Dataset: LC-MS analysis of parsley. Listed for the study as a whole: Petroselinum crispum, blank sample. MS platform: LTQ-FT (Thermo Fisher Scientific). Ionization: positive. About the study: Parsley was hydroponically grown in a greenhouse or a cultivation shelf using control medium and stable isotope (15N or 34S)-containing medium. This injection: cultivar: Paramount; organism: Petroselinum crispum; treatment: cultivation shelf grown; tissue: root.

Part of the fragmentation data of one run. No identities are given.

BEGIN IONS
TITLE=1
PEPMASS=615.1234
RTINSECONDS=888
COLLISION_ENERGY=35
423.0887 100
407.0804 25
404.9929 12
389.0318 3
END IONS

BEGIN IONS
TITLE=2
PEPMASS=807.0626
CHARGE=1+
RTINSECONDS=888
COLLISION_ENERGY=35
615.1140 100
463.2324 60
626.9302 48
464.9976 37
631.4086 33
410.2981 29
464.1044 28
512.8641 28
482.4877 21
789.2637 21
512.1522 18
583.7946 18
644.9952 13
656.3065 11
END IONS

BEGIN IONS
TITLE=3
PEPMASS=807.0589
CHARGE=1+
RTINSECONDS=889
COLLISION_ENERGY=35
464.3832 100
453.1262 87
614.9826 55
626.8961 35
709.0883 28
301.2737 23
465.3084 23
703.4442 17
284.1184 17
642.9296 15
373.2699 13
END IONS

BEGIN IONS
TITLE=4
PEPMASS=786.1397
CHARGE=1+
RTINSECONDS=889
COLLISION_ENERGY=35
389.6909 100
767.2183 71
510.4795 53
358.0859 33
END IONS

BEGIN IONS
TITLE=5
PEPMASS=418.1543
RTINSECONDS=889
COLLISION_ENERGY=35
400.0862 100
328.1232 27
170.0085 24
374.3206 23
401.0437 15
322.1422 11
383.1776 7
381.3796 6
212.0040 6
356.3069 6
345.1285 4
253.2964 4
195.1977 4
232.2114 4
270.2986 4
134.0263 3
317.3060 3
152.0307 3
335.0260 3
355.3917 3
409.9506 3
256.2785 3
197.0521 2
214.9469 2
289.3240 2
END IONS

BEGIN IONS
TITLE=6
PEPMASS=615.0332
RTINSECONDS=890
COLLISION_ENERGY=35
423.0640 100
407.1393 15
405.1791 13
END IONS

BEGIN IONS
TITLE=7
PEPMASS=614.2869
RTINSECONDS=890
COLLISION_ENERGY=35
443.1331 100
535.1793 39
271.1747 35
422.1570 34
452.2060 33
597.4072 30
356.1972 28
416.7584 26
596.4155 22
409.1095 20
552.2990 20
386.9225 16
481.5334 14
523.9906 9
371.3328 8
467.2285 7
484.2304 7
355.1176 7
END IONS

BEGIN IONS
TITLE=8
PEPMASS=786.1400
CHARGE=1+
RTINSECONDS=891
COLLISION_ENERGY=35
714.3928 100
671.1162 69
END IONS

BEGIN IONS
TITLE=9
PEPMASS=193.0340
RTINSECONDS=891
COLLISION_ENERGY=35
174.9288 100
146.8977 9
165.0615 6
121.0072 5
176.0636 2
135.0999 2
163.0155 2
END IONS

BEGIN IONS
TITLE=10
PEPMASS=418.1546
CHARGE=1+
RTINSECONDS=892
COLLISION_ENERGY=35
400.2213 100
374.1467 34
328.0349 25
401.3618 12
152.0888 10
314.1006 9
408.8889 9
356.2293 9
382.2988 7
170.2068 7
256.2732 6
190.0916 5
203.1693 4
371.9700 4
286.2349 4
269.7791 3
311.1448 3
289.1240 3
302.1275 3
271.0773 3
354.1433 3
134.1065 3
267.2668 3
300.1746 3
311.8587 3
263.7084 3
309.8198 2
212.1972 2
END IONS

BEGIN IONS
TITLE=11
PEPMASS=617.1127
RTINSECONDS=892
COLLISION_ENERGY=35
425.0940 100
424.0519 50
423.1015 41
408.1309 40
409.1709 38
599.2222 19
406.9729 15
406.2330 6
598.4242 6
455.2532 5
379.2067 4
581.1818 3
405.0308 3
390.9849 3
360.9519 2
377.2127 2
END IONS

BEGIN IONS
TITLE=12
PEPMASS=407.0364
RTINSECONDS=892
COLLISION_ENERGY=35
389.1334 100
214.9699 27
371.1272 19
301.1049 14
345.0038 5
END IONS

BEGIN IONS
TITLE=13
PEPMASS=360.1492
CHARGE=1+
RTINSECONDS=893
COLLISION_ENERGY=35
326.0037 100
325.1572 91
344.0514 84
343.0835 82
324.2348 27
342.3363 24
290.0985 22
315.2240 22
307.8669 19
307.0479 11
289.1623 9
298.9218 9
181.0397 8
180.1262 8
254.9083 8
288.0951 8
272.9543 7
277.8160 7
198.0505 6
145.0821 6
259.7790 6
211.1670 6
213.8017 5
199.0716 5
133.1325 4
205.1098 3
116.1108 3
116.9125 3
END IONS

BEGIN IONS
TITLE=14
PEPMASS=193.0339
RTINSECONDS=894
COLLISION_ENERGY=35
174.9166 100
165.0733 10
147.0373 9
120.9742 5
176.1279 3
164.2052 2
163.0305 2
END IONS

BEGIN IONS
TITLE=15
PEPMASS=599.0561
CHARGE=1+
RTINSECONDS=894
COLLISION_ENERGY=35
409.0725 100
408.0613 74
407.1608 18
582.9603 16
390.9520 9
421.2960 8
439.1973 5
302.2423 4
341.2026 4
373.3130 3
438.1926 3
356.3284 3
223.1558 2
565.1310 2
501.9420 2
END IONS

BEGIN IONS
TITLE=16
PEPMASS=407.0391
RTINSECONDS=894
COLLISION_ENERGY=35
389.0733 100
214.9958 31
371.2249 21
301.0933 12
345.0560 5
END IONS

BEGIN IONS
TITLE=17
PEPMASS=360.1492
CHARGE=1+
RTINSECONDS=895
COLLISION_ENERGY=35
324.9503 100
342.9551 84
324.3376 34
342.0268 16
289.1206 15
306.9636 12
179.9704 8
276.8265 8
198.0356 7
162.9594 6
127.0431 6
258.9193 5
144.9975 5
306.1728 5
END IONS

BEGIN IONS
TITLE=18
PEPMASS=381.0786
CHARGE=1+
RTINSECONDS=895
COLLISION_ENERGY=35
251.0650 100
201.0399 24
219.0143 21
233.1063 16
252.1007 11
234.0867 9
363.1984 8
216.0295 6
305.2353 6
306.2475 5
161.9236 4
179.0474 3
129.0625 3
345.0969 2
END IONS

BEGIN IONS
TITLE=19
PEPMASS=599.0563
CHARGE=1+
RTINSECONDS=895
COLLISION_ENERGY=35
409.1559 100
408.1797 75
407.1404 33
583.3367 10
391.1339 9
390.4512 8
438.0862 7
450.3097 5
336.0519 3
418.0133 3
522.8797 3
421.3282 3
471.1343 2
END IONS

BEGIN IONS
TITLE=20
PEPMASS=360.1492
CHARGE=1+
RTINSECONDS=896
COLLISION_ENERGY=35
325.8874 100
343.0998 76
343.9879 62
324.7805 55
342.4078 37
290.0890 13
289.2867 7
308.1625 6
248.0056 6
276.7847 5
211.1898 5
197.9934 4
307.1758 4
180.1339 4
127.0473 4
278.2032 3
317.0957 3
262.9788 3
259.8021 3
301.0878 2
314.9601 2
145.9671 2
254.7540 2
213.9850 2
132.8840 2
163.8335 2
333.0448 2
END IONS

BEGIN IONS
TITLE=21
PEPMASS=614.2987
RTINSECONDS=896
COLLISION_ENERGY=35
485.3298 100
517.7925 51
604.4499 50
452.4016 46
482.6517 45
523.3831 39
269.2294 35
484.1252 32
596.1354 30
409.2257 29
481.4003 23
316.2344 15
376.9741 12
339.2773 12
326.2273 11
237.2783 11
501.0657 10
243.8769 6
END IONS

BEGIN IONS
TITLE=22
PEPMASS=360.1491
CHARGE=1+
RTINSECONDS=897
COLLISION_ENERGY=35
324.9375 100
342.8565 81
324.3212 38
342.1674 17
288.9076 17
306.8967 16
276.8482 7
180.0440 7
198.0641 7
162.9240 6
127.0953 6
144.8132 5
259.0238 4
288.1235 3
END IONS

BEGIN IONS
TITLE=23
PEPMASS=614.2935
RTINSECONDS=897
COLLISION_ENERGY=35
485.2728 100
422.0557 68
543.1289 35
432.7640 29
443.2267 26
482.4443 24
420.2957 23
595.7120 22
272.1373 18
355.1655 12
597.5381 10
352.0516 8
356.2224 8
452.2045 8
481.2664 8
404.0953 7
298.1179 6
END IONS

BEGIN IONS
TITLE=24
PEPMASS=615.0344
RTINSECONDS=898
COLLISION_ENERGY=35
423.0933 100
405.0689 15
407.1743 10
END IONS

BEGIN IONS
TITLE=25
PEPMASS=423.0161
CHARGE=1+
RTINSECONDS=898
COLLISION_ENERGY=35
405.0903 100
406.1562 37
387.1492 17
317.0958 16
361.1021 8
318.1265 8
388.2592 6
362.0737 4
343.2853 3
295.1592 2
END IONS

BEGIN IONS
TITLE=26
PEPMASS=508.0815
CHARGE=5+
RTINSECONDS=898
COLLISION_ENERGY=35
490.2424 100
379.2804 49
410.0651 45
411.9063 26
404.2488 16
293.1709 15
491.0952 14
463.9814 14
223.1338 12
376.2255 10
447.2183 9
228.1990 9
334.3148 8
417.8673 7
315.9599 7
300.9862 7
346.1418 7
343.7657 6
402.1199 6
299.8082 6
465.1209 6
377.2531 6
233.1743 5
436.9113 5
287.5660 5
374.0170 5
409.1330 5
392.3136 3
END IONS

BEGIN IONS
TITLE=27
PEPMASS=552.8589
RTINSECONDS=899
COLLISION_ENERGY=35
455.0779 100
341.3064 28
534.6194 27
423.2436 26
361.1230 8
535.5847 7
429.0402 5
363.2856 5
438.1688 5
316.1860 4
343.0890 4
507.1923 3
496.1562 3
391.2077 3
517.5135 3
478.8639 3
233.0530 2
END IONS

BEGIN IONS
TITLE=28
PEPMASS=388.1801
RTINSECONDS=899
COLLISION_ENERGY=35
325.0460 100
208.9397 92
370.3754 37
162.9519 26
371.0623 14
145.0500 12
344.2946 11
127.0492 4
288.7661 3
225.8900 2
334.9235 2
353.1100 2
212.1329 2
END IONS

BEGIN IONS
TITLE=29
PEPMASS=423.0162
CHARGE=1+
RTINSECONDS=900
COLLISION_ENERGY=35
405.0747 100
406.1436 34
387.1838 16
317.0607 11
361.2525 6
388.1523 6
318.0898 5
261.2243 3
END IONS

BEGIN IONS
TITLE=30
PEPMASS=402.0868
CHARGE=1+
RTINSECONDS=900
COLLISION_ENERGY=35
385.0717 100
339.0102 72
359.1327 53
321.0957 45
340.0610 28
206.0255 24
340.8946 23
328.7916 22
204.8838 22
296.0416 20
240.2552 20
362.2211 16
296.9717 15
246.9854 14
342.8192 13
313.2271 13
367.0697 12
383.9466 12
272.2686 11
271.1709 11
298.2715 10
241.2026 10
323.2294 10
288.2350 9
128.0031 9
222.2316 8
225.2003 8
386.0638 8
END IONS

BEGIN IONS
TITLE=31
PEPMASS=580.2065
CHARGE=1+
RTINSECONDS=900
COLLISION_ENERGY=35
296.8662 100
450.4514 91
417.1958 56
534.1109 46
398.4477 35
524.0037 33
536.2607 30
387.9720 29
545.0003 29
356.3838 26
327.1589 25
483.5308 23
209.1725 22
441.8264 21
382.3809 21
400.4109 20
418.2238 18
561.0619 12
406.1250 8
END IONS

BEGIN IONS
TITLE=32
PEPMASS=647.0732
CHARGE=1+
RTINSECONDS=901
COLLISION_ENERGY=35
439.0203 100
455.1304 50
456.1902 23
630.1921 12
440.1274 12
424.7188 7
557.0720 6
453.0174 6
486.1686 4
393.2490 3
421.0446 3
555.3699 3
382.4630 2
328.2433 2
END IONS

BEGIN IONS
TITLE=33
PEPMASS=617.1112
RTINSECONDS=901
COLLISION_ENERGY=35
425.1064 100
424.1346 49
409.1622 36
408.1315 36
423.1448 31
407.0928 18
599.0632 11
406.2631 10
455.1576 7
379.0525 6
598.2958 6
570.9144 5
510.9848 4
404.8438 4
390.4206 4
361.9234 3
519.0125 3
276.8316 3
318.9484 3
391.1834 2
END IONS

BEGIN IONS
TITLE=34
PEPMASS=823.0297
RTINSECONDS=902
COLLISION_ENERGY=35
480.1468 100
777.1059 58
629.3352 56
479.2532 49
318.3132 35
318.9359 29
805.9992 28
633.0281 15
481.3344 8
END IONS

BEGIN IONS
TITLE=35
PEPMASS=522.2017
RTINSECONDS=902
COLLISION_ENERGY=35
325.0557 100
343.0681 60
439.1216 35
424.2986 30
503.9263 29
505.0606 19
231.2627 17
393.1288 15
486.4940 13
288.9919 13
379.3162 13
393.8670 12
227.1044 10
286.0385 10
319.1790 9
258.3204 8
301.8534 8
500.2867 7
358.3354 7
389.2848 6
468.2399 5
429.1231 5
425.9132 4
357.3603 4
417.1276 4
340.4063 3
318.0831 3
246.0522 2
END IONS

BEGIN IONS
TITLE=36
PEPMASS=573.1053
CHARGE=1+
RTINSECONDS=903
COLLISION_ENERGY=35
555.1358 100
537.0596 30
469.2017 14
381.0353 11
411.2251 8
392.9344 7
321.0648 4
453.4293 4
493.2939 4
333.0327 4
351.1469 4
322.2079 3
319.2098 3
303.0109 3
362.9883 3
335.8973 3
313.1379 2
END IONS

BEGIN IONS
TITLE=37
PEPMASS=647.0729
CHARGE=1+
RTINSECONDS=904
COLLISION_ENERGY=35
439.0739 100
455.1504 46
440.0521 21
456.1475 6
421.1683 4
610.7875 4
402.9152 3
408.4934 3
630.1299 2
END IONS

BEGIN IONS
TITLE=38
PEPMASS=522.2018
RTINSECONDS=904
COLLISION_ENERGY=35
324.9390 100
424.1188 49
504.2123 38
504.9238 31
459.9691 30
350.7328 25
486.6707 24
405.0815 23
393.2391 22
440.9783 21
342.8074 20
330.3362 14
306.7440 12
503.5785 12
482.9645 10
406.0630 8
289.3535 8
434.1964 7
360.2269 6
388.0504 5
258.9379 5
185.1900 3
252.9268 3
245.2620 3
361.9188 3
181.1819 2
END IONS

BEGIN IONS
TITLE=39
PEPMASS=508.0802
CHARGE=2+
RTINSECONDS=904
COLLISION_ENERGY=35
379.0615 100
316.1602 43
304.1403 42
332.0862 37
298.6074 35
410.0002 28
257.2573 20
287.4501 19
489.4230 17
282.3398 16
490.1596 15
258.0691 15
328.1580 14
462.1991 10
386.3723 9
286.2203 9
187.8400 8
420.2720 8
471.9516 8
418.0362 7
445.9619 7
614.4451 7
700.5897 5
299.8839 5
236.1337 5
END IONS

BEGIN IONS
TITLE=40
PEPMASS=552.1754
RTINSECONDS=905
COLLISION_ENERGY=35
534.1039 100
533.3069 72
490.1180 65
450.7222 64
363.8212 56
423.4166 40
371.9845 34
491.4525 32
510.3723 30
244.1881 21
322.2596 20
498.8659 19
426.9089 13
488.2803 12
437.2507 12
308.0744 11
END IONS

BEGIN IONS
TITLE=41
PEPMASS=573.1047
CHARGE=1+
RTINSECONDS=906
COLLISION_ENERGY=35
555.1788 100
381.0391 20
411.1038 16
320.9832 14
537.0729 9
375.1699 8
393.2573 6
261.0869 4
511.3397 4
469.3691 4
459.1766 3
453.0479 3
333.1378 3
493.5345 3
409.2935 3
482.1498 3
435.0035 2
513.0881 2
439.2158 2
308.0593 2
END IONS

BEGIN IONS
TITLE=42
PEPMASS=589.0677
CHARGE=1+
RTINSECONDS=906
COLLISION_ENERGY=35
427.0855 100
409.0616 59
367.0323 26
306.9246 25
396.9696 23
391.0500 17
277.0266 14
337.0381 8
571.1678 6
319.0898 5
408.4235 4
373.0778 4
289.0139 2
END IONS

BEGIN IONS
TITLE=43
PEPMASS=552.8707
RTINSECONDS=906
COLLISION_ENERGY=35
455.0555 100
490.8297 37
361.2177 29
535.2018 25
429.0181 24
341.3350 24
373.3738 21
508.6799 19
380.1793 17
427.2297 15
534.3906 14
523.5405 11
372.1955 10
412.3589 9
255.2419 8
402.2280 8
424.0641 7
408.9764 7
316.2368 7
403.1713 6
543.3500 6
536.2850 6
442.6969 6
432.4677 6
198.1316 4
183.0742 4
516.9312 4
423.2954 3
END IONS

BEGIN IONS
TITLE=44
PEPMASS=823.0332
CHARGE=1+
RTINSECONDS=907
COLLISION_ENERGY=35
479.2007 100
630.2296 59
480.2645 44
765.5577 25
690.3782 21
339.3900 16
END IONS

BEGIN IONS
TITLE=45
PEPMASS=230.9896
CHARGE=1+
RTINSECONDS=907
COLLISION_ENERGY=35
143.1422 100
141.9961 76
213.2292 58
201.0730 55
212.1332 44
217.1073 33
124.8449 29
203.1175 25
190.0910 22
98.0935 18
184.7955 16
189.2061 13
117.0765 11
194.0492 9
113.9558 7
END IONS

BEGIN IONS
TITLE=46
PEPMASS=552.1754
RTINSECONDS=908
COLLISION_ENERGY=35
423.0723 100
487.7236 47
362.3849 33
323.2654 24
307.9134 19
359.7599 16
373.9047 15
437.2309 14
454.3278 13
534.4890 13
499.0598 11
342.3716 9
408.0201 9
505.9492 8
436.1357 8
533.8524 7
535.4733 7
292.2530 6
END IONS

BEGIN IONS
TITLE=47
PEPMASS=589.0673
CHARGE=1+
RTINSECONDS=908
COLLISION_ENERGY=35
426.9875 100
409.1014 54
397.0661 26
366.9968 26
307.0042 20
277.0062 16
391.0453 15
336.8589 10
570.8383 7
319.1076 6
408.4860 4
373.1480 2
303.0931 2
289.0621 2
END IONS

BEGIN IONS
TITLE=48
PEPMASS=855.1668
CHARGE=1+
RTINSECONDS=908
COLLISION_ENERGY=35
467.2369 100
663.4191 35
END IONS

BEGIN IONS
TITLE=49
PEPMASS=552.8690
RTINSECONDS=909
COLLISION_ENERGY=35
455.0843 100
516.9738 16
423.2028 15
488.9929 10
429.1648 9
418.9453 7
503.2029 7
534.2330 7
455.7354 6
509.0883 6
361.1716 5
377.2826 5
464.2322 5
432.4036 4
481.2661 4
437.2845 3
374.3795 3
379.3516 2
477.8670 2
343.0998 2
408.2638 2
424.1933 2
END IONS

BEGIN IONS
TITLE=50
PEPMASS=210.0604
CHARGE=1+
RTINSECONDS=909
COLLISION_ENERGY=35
192.8561 100
174.9024 6
END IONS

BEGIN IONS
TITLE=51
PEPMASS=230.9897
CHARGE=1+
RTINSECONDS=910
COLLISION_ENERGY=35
189.1771 100
185.1908 77
143.0811 57
82.9262 40
196.1543 29
213.0914 25
203.1140 17
END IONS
